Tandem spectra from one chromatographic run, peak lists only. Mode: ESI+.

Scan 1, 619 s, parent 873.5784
ions = {184.0740: 26, 194.1257: 15, 369.1574: 17, 461.3052: 15, 792.5845: 19, 813.5588: 33, 815.5474: 19, 869.5983: 13, 870.6060: 14, 873.5773: 100}

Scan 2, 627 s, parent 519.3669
ions = {109.1110: 14, 252.0602: 17, 363.1721: 43, 407.2435: 34, 408.2491: 13, 409.2510: 14, 419.2451: 13, 516.3535: 17, 517.3945: 13, 519.3676: 100}

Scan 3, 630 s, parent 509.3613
ions = {130.0843: 13, 256.2670: 14, 282.3183: 13, 283.2653: 16, 305.1989: 13, 354.2514: 16, 397.2324: 46, 398.2398: 22, 426.8320: 15, 509.3594: 100}

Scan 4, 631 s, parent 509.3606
ions = {80.9490: 12, 98.0602: 13, 107.0884: 12, 121.0991: 14, 127.1402: 15, 150.1377: 14, 183.1405: 12, 283.2678: 17, 310.3183: 12, 509.3643: 100}

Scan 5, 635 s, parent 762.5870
ions = {175.1430: 5, 184.0747: 100, 185.0767: 16, 380.2054: 5, 449.3515: 5, 606.4716: 6, 650.4678: 5, 759.5682: 4, 762.5866: 14}

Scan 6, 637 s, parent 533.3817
ions = {254.2479: 7, 281.2976: 12, 282.2806: 100, 283.1977: 5, 283.2835: 5, 299.3087: 19, 378.2992: 7, 531.3932: 5, 531.4772: 6, 533.3791: 17}

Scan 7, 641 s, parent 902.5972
ions = {159.1347: 15, 415.1879: 14, 531.2333: 15, 738.5553: 17, 783.5594: 14, 881.1501: 14, 899.5978: 16, 900.5811: 16, 900.6493: 14, 902.6018: 100}

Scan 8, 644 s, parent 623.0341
ions = {264.2678: 49, 282.2785: 23, 393.9716: 23, 413.9756: 36, 475.9971: 42, 477.9905: 35, 540.0081: 61, 558.0173: 26, 620.3646: 25, 623.0339: 100}

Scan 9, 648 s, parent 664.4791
ions = {252.2726: 23, 260.1335: 30, 264.2684: 53, 265.2690: 21, 362.1973: 20, 438.2540: 23, 552.3492: 53, 553.3557: 23, 662.4966: 100, 664.4770: 99}

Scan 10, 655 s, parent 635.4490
ions = {264.2690: 36, 282.2769: 12, 409.1812: 10, 521.3071: 21, 522.3165: 9, 523.3230: 15, 524.3209: 7, 633.4341: 64, 633.5184: 9, 635.4493: 100}

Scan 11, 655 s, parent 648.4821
ions = {190.1241: 37, 264.2715: 46, 286.1468: 100, 287.1452: 37, 304.1559: 37, 322.1625: 35, 378.2270: 77, 406.2211: 42, 434.2869: 41, 648.4749: 48}

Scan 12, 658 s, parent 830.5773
ions = {87.0453: 17, 159.1397: 12, 184.0727: 18, 205.1401: 11, 261.1653: 15, 355.0762: 22, 770.5516: 14, 774.5569: 12, 828.5612: 24, 830.5756: 100}

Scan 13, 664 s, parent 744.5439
ions = {184.0743: 13, 188.8117: 11, 251.0893: 17, 603.5364: 39, 605.5472: 28, 606.5438: 16, 632.4116: 18, 664.5615: 12, 685.5244: 16, 744.5419: 100}

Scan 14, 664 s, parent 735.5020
ions = {164.0096: 16, 184.0750: 34, 237.0739: 13, 239.0931: 100, 240.0943: 21, 257.1030: 17, 308.1473: 12, 623.3762: 10, 733.4890: 17, 735.4987: 87}

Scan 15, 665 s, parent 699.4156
ions = {175.1329: 11, 184.0750: 45, 200.1162: 11, 235.1629: 10, 264.2654: 14, 452.2816: 11, 475.2768: 9, 656.6983: 11, 683.3505: 9, 699.4145: 100}

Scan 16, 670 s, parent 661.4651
ions = {231.1772: 14, 264.2701: 23, 266.2219: 17, 434.3062: 15, 477.3202: 31, 523.4788: 19, 549.3358: 27, 658.4954: 18, 659.5806: 15, 661.4678: 100}

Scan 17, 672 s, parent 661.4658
ions = {153.0918: 25, 225.1120: 15, 240.2406: 18, 264.2695: 24, 280.2033: 16, 297.2042: 24, 477.3143: 27, 507.3396: 20, 659.4989: 21, 661.4616: 100}

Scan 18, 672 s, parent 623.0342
ions = {204.9690: 27, 264.2729: 100, 351.9566: 28, 393.9713: 43, 413.9822: 35, 478.9883: 30, 558.0110: 61, 619.3671: 29, 620.3763: 29, 623.0257: 69}

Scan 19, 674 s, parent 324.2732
ions = {58.9336: 16, 86.0177: 13, 99.0214: 22, 112.0269: 16, 114.0197: 15, 114.0403: 15, 142.0685: 13, 182.0661: 14, 185.0880: 13, 324.2735: 100}

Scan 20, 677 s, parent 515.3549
ions = {213.2011: 15, 256.2706: 18, 350.2524: 17, 363.7922: 14, 391.4219: 17, 417.2522: 14, 469.3165: 37, 497.4888: 16, 513.4261: 17, 515.3568: 100}

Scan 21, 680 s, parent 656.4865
ions = {107.0628: 10, 179.0695: 12, 225.0757: 28, 264.1237: 21, 432.2376: 16, 477.3181: 11, 544.3627: 31, 545.3672: 11, 546.3758: 25, 656.4865: 100}

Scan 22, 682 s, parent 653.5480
ions = {190.1276: 21, 192.1412: 27, 236.1248: 31, 262.1084: 69, 263.1141: 25, 264.1258: 100, 265.1272: 36, 280.1190: 49, 380.3168: 25, 544.3665: 91}

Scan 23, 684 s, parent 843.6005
ions = {214.1334: 12, 229.1473: 11, 615.4973: 18, 761.6036: 16, 783.5833: 18, 783.7639: 12, 807.0532: 12, 840.4868: 14, 840.6228: 14, 843.6013: 100}

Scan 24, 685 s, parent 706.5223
ions = {86.0987: 20, 115.1131: 14, 132.8259: 15, 184.0747: 100, 334.1321: 16, 563.4974: 15, 607.3859: 21, 641.5239: 25, 656.4929: 15, 706.5228: 18}

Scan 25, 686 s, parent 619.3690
ions = {107.0855: 47, 153.0477: 52, 264.2670: 62, 282.2790: 77, 475.9942: 77, 529.8913: 46, 540.0085: 62, 558.0136: 46, 573.3441: 56, 619.3644: 100}

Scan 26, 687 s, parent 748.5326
ions = {251.0918: 27, 554.4010: 28, 604.5388: 28, 619.3499: 27, 666.5338: 46, 688.5107: 85, 689.5172: 43, 744.5319: 33, 745.5395: 34, 748.5338: 100}

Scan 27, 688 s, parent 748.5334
ions = {124.0897: 17, 184.0776: 33, 228.0899: 16, 666.5278: 16, 667.5292: 19, 688.5123: 37, 689.5105: 18, 744.5410: 23, 745.5417: 29, 748.5353: 100}

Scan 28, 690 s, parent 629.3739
ions = {189.1178: 14, 215.1505: 14, 239.0596: 13, 337.2069: 12, 365.3450: 11, 398.3072: 12, 430.2938: 11, 496.2646: 11, 579.6693: 11, 629.3755: 100}

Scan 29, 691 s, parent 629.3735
ions = {87.0438: 12, 158.0909: 11, 188.0095: 11, 365.3441: 10, 368.3755: 11, 373.1754: 12, 469.0226: 10, 497.2763: 12, 605.7279: 11, 629.3709: 100}

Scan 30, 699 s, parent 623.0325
ions = {122.0724: 20, 217.1141: 20, 252.3191: 20, 264.2686: 38, 475.9993: 41, 477.9846: 26, 540.0056: 27, 558.0184: 26, 620.4191: 23, 623.0297: 100}

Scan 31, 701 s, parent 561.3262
ions = {111.1114: 11, 143.0170: 13, 264.2670: 37, 282.2835: 43, 327.3723: 11, 501.9145: 13, 558.5747: 11, 559.3815: 100, 559.5163: 17, 561.3281: 31}

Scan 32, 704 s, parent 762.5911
ions = {184.0758: 100, 299.0609: 31, 300.0618: 32, 355.0729: 27, 356.0666: 20, 359.0301: 29, 361.0240: 22, 503.1273: 21, 662.7389: 19, 762.5848: 69}

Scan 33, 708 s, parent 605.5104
ions = {323.2576: 30, 324.2541: 16, 418.2515: 8, 474.3074: 10, 475.3231: 8, 530.3766: 11, 587.5090: 7, 603.4088: 13, 603.4967: 7, 605.5097: 100}

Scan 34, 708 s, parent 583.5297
ions = {111.1216: 12, 129.0952: 12, 144.1099: 12, 177.1612: 14, 247.2375: 13, 418.2536: 35, 419.2542: 12, 474.3144: 100, 475.3162: 23, 530.3793: 46}

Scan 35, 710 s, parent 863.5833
ions = {100.0784: 17, 200.1692: 15, 287.1453: 15, 312.1263: 15, 365.1697: 16, 521.4102: 17, 666.9202: 15, 692.5419: 16, 861.5659: 16, 863.5834: 100}

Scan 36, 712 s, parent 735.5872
ions = {164.0089: 14, 184.0754: 29, 279.1359: 31, 381.2696: 15, 391.2594: 100, 409.2736: 14, 521.3963: 35, 522.3986: 20, 651.5281: 15, 735.5848: 15}

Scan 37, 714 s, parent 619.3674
ions = {155.0657: 26, 270.0199: 30, 283.2639: 38, 456.0293: 24, 530.3802: 25, 540.0139: 30, 558.0239: 22, 576.4937: 25, 617.4584: 38, 619.3639: 100}

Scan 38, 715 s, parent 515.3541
ions = {237.1539: 10, 284.2718: 8, 343.8930: 8, 366.2180: 8, 381.2896: 9, 470.3275: 9, 510.3206: 11, 513.4058: 13, 513.5319: 11, 515.3557: 100}

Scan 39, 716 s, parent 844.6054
ions = {175.1324: 47, 200.1255: 48, 260.1651: 85, 299.1824: 43, 320.2142: 45, 649.4067: 44, 783.5984: 53, 784.6019: 74, 841.6302: 51, 844.6083: 100}

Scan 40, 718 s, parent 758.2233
ions = {149.0484: 35, 167.0562: 25, 184.0732: 47, 221.0876: 30, 281.0535: 38, 299.0625: 100, 359.0313: 39, 415.0345: 42, 429.0921: 38, 503.1108: 28}

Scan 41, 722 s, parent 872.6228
ions = {86.0971: 8, 183.0036: 7, 200.1178: 7, 203.1269: 8, 323.1173: 10, 325.1358: 7, 435.2436: 7, 796.9996: 8, 870.6013: 12, 872.6243: 100}

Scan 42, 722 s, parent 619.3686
ions = {229.9822: 27, 373.9515: 27, 402.4397: 31, 448.0683: 27, 448.2998: 26, 455.9898: 26, 476.0027: 29, 617.4787: 30, 617.5887: 39, 619.3704: 100}

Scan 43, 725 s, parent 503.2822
ions = {125.8500: 15, 140.0677: 12, 171.0579: 16, 200.0610: 12, 255.2448: 12, 412.2761: 16, 421.1913: 15, 458.2836: 25, 501.5486: 12, 503.2815: 100}

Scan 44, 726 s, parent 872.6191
ions = {87.0462: 20, 130.1022: 13, 145.0900: 15, 211.1448: 14, 259.1530: 12, 261.2340: 12, 291.2180: 12, 334.1683: 12, 870.5995: 25, 872.6178: 100}

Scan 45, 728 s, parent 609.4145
ions = {113.9750: 16, 173.1582: 21, 261.1700: 19, 353.2681: 17, 389.2379: 16, 481.8773: 17, 563.5571: 16, 606.6176: 16, 607.5739: 21, 609.4094: 100}

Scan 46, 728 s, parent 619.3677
ions = {64.8912: 20, 213.0152: 23, 280.2513: 21, 350.9927: 20, 413.9846: 25, 540.0078: 39, 616.5345: 21, 617.5433: 20, 617.5801: 25, 619.3687: 100}

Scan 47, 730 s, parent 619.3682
ions = {95.0871: 23, 177.0557: 20, 300.1568: 22, 420.9797: 22, 475.9971: 17, 540.0117: 53, 575.3690: 22, 616.5036: 17, 616.5920: 23, 619.3640: 100}

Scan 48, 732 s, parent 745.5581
ions = {177.1704: 9, 184.0735: 9, 195.0098: 9, 223.0644: 9, 409.3671: 8, 482.3789: 8, 633.4317: 23, 635.4491: 8, 742.6359: 9, 745.5573: 100}

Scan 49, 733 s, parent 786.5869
ions = {104.1297: 22, 128.1060: 17, 184.0754: 95, 194.9991: 24, 218.9310: 16, 285.1884: 16, 368.3563: 16, 783.5655: 19, 784.5646: 55, 786.5790: 100}

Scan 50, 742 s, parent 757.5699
ions = {184.0775: 80, 299.0669: 28, 300.0571: 32, 359.0321: 39, 432.2376: 24, 503.1109: 26, 617.1259: 23, 645.4371: 25, 699.5478: 26, 757.5695: 100}

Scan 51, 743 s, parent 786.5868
ions = {87.0449: 13, 145.0975: 11, 146.9801: 11, 184.0740: 46, 214.1530: 11, 297.1075: 17, 551.3321: 14, 602.5128: 12, 784.5748: 34, 786.5843: 100}

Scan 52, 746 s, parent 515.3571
ions = {132.1080: 17, 217.1350: 13, 226.1579: 12, 248.8707: 19, 317.2098: 12, 336.8167: 13, 397.1261: 13, 445.2456: 14, 512.5186: 12, 515.3553: 100}

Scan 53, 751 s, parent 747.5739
ions = {184.0683: 8, 185.0852: 7, 242.0869: 6, 334.7978: 6, 516.9802: 6, 564.1520: 7, 605.5672: 8, 633.4392: 6, 745.5594: 23, 747.5732: 100}

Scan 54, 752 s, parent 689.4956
ions = {169.0567: 26, 197.0806: 23, 320.2394: 20, 323.4025: 21, 551.4944: 30, 560.5015: 99, 561.5083: 54, 577.3768: 45, 579.3790: 41, 689.4948: 100}

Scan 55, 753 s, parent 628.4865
ions = {260.2359: 12, 353.0102: 12, 367.3740: 11, 547.4080: 12, 560.5034: 100, 560.5754: 20, 560.6478: 11, 561.5029: 59, 562.5099: 28, 626.4935: 11}

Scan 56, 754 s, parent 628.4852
ions = {158.1402: 7, 226.9525: 6, 283.2502: 5, 518.7972: 5, 559.6223: 6, 560.4998: 100, 560.5860: 12, 561.5053: 36, 562.5060: 11, 626.5469: 6}

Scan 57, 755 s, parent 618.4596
ions = {237.2091: 16, 342.1920: 14, 517.1556: 14, 560.4986: 100, 561.5077: 72, 562.4990: 18, 573.3570: 24, 573.3635: 22, 577.4056: 18, 616.5215: 14}

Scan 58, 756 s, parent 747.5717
ions = {90.9744: 6, 184.0760: 11, 203.1258: 9, 382.1164: 6, 605.5518: 8, 635.4541: 10, 636.4473: 9, 636.4599: 9, 745.5645: 10, 747.5714: 100}

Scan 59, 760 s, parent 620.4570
ions = {227.0932: 12, 361.2636: 10, 558.0181: 11, 560.5004: 100, 561.5007: 41, 562.5021: 14, 617.4763: 24, 617.5193: 13, 618.4780: 15, 618.6033: 13}

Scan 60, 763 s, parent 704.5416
ions = {184.0737: 87, 190.1232: 36, 286.1448: 100, 304.1538: 97, 322.1687: 96, 323.1676: 48, 350.1616: 70, 351.1600: 35, 434.2900: 73, 435.2886: 57}

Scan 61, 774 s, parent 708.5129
ions = {184.0739: 20, 495.2689: 44, 496.2694: 32, 551.3318: 89, 552.3329: 37, 607.3932: 100, 608.3937: 43, 663.4542: 94, 664.4570: 35, 665.4596: 24}

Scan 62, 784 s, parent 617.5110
ions = {67.0435: 17, 87.0464: 21, 203.1330: 19, 242.2792: 21, 264.2726: 27, 331.9530: 20, 389.3173: 18, 615.4855: 18, 615.5811: 100, 617.5118: 19}

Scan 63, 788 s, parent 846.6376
ions = {175.1351: 32, 182.1034: 15, 183.1280: 17, 189.1108: 15, 253.8809: 16, 617.5110: 22, 721.4939: 16, 788.5016: 15, 844.0719: 15, 846.6336: 100}

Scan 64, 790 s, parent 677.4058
ions = {439.2040: 15, 495.2681: 87, 496.2700: 10, 551.3298: 86, 552.3297: 20, 607.3926: 100, 608.3939: 27, 663.4521: 77, 664.4601: 9, 677.4124: 14}

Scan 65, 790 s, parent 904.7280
ions = {87.0470: 17, 124.0881: 19, 242.2871: 100, 243.2900: 37, 287.0104: 12, 355.0770: 12, 607.3896: 20, 663.4523: 23, 664.4667: 24, 904.7347: 13}

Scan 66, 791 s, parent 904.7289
ions = {124.0909: 12, 218.9278: 15, 242.2860: 100, 242.9319: 13, 243.2861: 24, 247.1662: 32, 286.9935: 21, 562.2932: 15, 663.4485: 16, 726.5490: 12}

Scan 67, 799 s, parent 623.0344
ions = {125.9932: 20, 264.2672: 21, 333.9479: 19, 413.9745: 30, 475.9933: 34, 477.9923: 38, 540.0102: 92, 541.0114: 27, 558.0132: 26, 623.0361: 100}

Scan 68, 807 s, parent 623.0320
ions = {351.9572: 25, 393.9711: 24, 413.9771: 22, 415.9788: 27, 455.9909: 37, 475.9968: 39, 477.9922: 22, 540.0056: 100, 558.0164: 39, 623.0344: 92}

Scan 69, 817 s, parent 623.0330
ions = {371.9827: 12, 393.9705: 20, 457.9879: 11, 475.9945: 25, 477.9875: 29, 478.9742: 12, 540.0092: 58, 558.0140: 19, 559.0264: 10, 623.0314: 100}

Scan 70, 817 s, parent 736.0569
ions = {98.0602: 13, 115.0374: 12, 184.0751: 14, 427.8554: 12, 477.1242: 12, 522.2773: 14, 560.4894: 13, 626.8671: 12, 644.0113: 100, 645.0098: 25}

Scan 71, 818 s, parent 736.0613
ions = {115.0372: 14, 235.9070: 12, 263.1366: 13, 278.9317: 14, 528.8714: 14, 614.2350: 14, 619.0231: 14, 644.0125: 100, 644.0943: 19, 645.0117: 44}

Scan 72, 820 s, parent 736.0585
ions = {115.0330: 26, 145.0183: 17, 195.0155: 15, 295.8946: 15, 295.9527: 14, 454.8168: 14, 455.8348: 14, 540.0615: 16, 565.8436: 23, 644.0132: 100}

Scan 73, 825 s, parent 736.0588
ions = {115.0363: 25, 226.1214: 11, 514.4387: 12, 533.8798: 10, 536.2479: 10, 546.3810: 15, 589.3519: 10, 594.7740: 11, 644.0121: 100, 645.0068: 25}

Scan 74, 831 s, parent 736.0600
ions = {115.0372: 21, 166.0772: 13, 474.7956: 9, 508.3523: 10, 516.7499: 9, 518.3961: 9, 534.3028: 10, 569.8418: 13, 644.0151: 100, 645.0197: 13}

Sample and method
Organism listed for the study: Homo sapiens
MS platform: maXis
Preparation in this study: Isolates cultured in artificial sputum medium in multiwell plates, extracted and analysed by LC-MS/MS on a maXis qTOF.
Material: culture
Medium: artificial sputum medium
Title: CF Strains ASM Media
